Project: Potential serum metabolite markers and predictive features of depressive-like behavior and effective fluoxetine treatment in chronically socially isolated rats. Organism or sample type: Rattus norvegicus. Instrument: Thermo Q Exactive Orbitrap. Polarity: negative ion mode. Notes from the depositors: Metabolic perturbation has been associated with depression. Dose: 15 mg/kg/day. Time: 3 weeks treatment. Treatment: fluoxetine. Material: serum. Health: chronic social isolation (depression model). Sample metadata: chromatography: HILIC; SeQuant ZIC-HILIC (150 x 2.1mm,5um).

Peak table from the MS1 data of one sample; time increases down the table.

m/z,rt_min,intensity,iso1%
137.0257,30.69,1.8e4,-
89.0164,30.69,1.4e4,-
150.8876,30.69,1.1e4,-
89.0478,30.86,1.5e4,-
89.0346,30.86,1.4e4,-
92.0351,30.98,2.5e5,-
83.0255,30.98,1.1e5,-
115.9220,30.98,9.8e4,-
96.0099,30.98,6.1e4,-
112.9903,31.10,5.8e3,-
92.9287,31.16,1.6e5,-
90.0283,31.46,2.6e5,-
89.0028,31.46,1.7e4,-
91.0043,31.51,3.6e5,-
75.0090,31.51,8.9e4,-
89.0471,31.51,1.6e4,-
66.0097,31.57,9.3e4,-
125.9301,31.57,3.3e4,-
92.0352,31.87,2.0e5,-
134.8959,31.87,9.5e4,-
138.0320,31.87,3.6e4,8
89.0020,31.87,1.2e4,-
66.0097,31.93,8.9e4,-
75.0090,31.93,8.4e4,-
94.9258,31.93,8.4e4,-
137.0257,31.99,1.3e4,-
144.9245,32.11,5.3e4,-
86.0002,32.28,2.8e5,-
89.0342,32.28,8.9e3,-
115.9220,32.34,9.9e4,-
89.0022,32.34,1.7e4,-
138.0320,32.46,3.2e4,-
92.0351,32.64,2.1e5,-
96.0099,32.69,5.5e4,-
91.0043,32.75,3.0e5,-
116.9299,32.75,1.2e5,-
73.9707,32.75,3.4e4,-
134.8961,32.81,1.0e5,-
138.0319,32.81,3.3e4,-
125.9301,32.81,3.0e4,-
